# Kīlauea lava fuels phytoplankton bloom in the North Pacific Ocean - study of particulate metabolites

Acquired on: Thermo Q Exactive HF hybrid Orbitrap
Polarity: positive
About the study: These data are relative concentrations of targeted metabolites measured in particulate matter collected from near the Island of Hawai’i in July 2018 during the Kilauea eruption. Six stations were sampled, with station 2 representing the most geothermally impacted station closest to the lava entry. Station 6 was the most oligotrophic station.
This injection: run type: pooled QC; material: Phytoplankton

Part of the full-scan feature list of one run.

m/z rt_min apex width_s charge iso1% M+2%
111.0920 0.52 7.7e5 1 - - -
109.0764 0.52 4.7e5 1 - - -
136.0619 0.52 4.0e5 1 - - -
112.0873 0.52 2.9e5 2 - - -
97.0765 0.52 1.6e5 2 - - -
151.0978 0.52 1.5e5 1 - - -
189.9591 0.52 3.9e5 3 - - -
227.9828 0.52 2.6e5 4 - - -
215.9800 0.52 1.8e5 3 - - -
354.0332 0.52 1.6e5 4 - - -
101.0714 0.52 1.4e5 4 - - -
135.9454 0.52 1.1e5 2 - - -
174.9766 0.52 7.1e4 3 - - -
127.9669 0.52 5.8e4 3 - - -
165.9830 0.53 4.0e5 4 - - -
191.9561 0.53 1.1e5 3 - - -
207.9252 0.53 6.6e4 3 - - -
166.9831 0.53 4.5e4 3 - - -
122.0966 0.53 4.5e4 3 - - -
153.9560 0.53 3.2e4 2 - - -
150.0142 0.54 5.1e5 4 - - -
178.1227 0.54 1.3e5 4 - - -
204.9668 0.54 1.3e5 3 - - -
182.1360 0.54 6.4e4 3 - - -
98.0605 0.54 5.5e4 3 - - -
140.0019 0.54 4.4e4 2 - - -
249.9703 0.54 3.4e4 2 - - -
231.1162 0.54 2.0e5 4 - - -
139.9822 0.54 6.7e4 3 - - -
229.0032 0.54 5.2e4 3 - - -
209.9223 0.54 4.2e4 3 - - -
215.0895 0.55 1.4e5 3 - - -
131.0704 0.55 5.4e4 4 - - -
123.1170 0.55 5.0e4 3 - - -
153.0546 0.55 3.2e4 2 - - -
97.0289 0.55 3.5e5 4 - - -
119.0687 0.55 1.6e5 4 - - -
339.0688 0.55 1.1e5 4 - - -
111.5411 0.55 7.4e4 3 - - -
163.1329 0.55 4.5e4 3 - - -
